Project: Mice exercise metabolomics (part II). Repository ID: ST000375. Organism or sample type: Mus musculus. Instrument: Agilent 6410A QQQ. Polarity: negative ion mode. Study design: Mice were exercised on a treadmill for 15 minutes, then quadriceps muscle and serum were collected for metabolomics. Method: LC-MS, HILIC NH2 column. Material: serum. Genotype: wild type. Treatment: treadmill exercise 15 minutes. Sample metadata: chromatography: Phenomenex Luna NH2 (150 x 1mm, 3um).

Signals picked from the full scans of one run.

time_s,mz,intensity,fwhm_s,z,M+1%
1004,304.065,9.3e2,13,-,-
1004,503.279,9.0e2,7,-,-
1004,515.286,8.6e2,26,-,-
1005,254.986,2.4e3,7,-,-
1006,288.911,1.3e3,15,-,-
1006,433.296,1.2e3,16,-,-
1006,339.034,1.1e3,8,-,-
1006,160.844,1.1e3,11,-,-
1006,255.826,8.5e2,8,-,-
1007,210.931,2.4e3,16,-,-
1007,197.811,1.7e3,19,-,-
1007,162.843,1.2e3,16,-,-
1007,108.904,1.0e3,16,-,-
1007,199.806,9.8e2,12,-,-
1007,176.047,8.6e2,24,-,-
1008,286.915,3.2e3,37,-,-
1008,233.926,9.6e2,9,-,-
1008,611.146,8.6e2,14,-,-
1008,115.080,8.5e2,23,-,-
1008,115.001,8.4e2,7,-,-
1009,988.829,1.5e3,4,-,-
1009,286.837,1.1e3,14,-,-
1010,1187.089,2.8e3,5,-,-
1010,1187.176,2.3e3,6,-,-
1010,1187.377,1.6e3,6,-,-
1010,194.905,9.4e2,9,-,-
1010,112.940,8.9e2,7,-,-
1011,1084.439,1.3e3,9,-,-
1013,154.936,3.4e3,33,-,-
1014,372.843,1.9e3,7,-,-
1014,272.872,1.8e3,7,-,-
1015,291.035,2.8e3,6,-,-
1015,172.901,2.0e3,60,-,-
1015,230.917,1.1e3,11,-,-
1015,143.112,9.9e2,41,-,-
1015,312.816,9.4e2,22,-,-
1015,141.020,8.6e2,25,-,-
1015,285.103,8.4e2,20,-,-
1016,294.882,1.4e3,20,-,-
1016,288.830,1.1e3,17,-,-
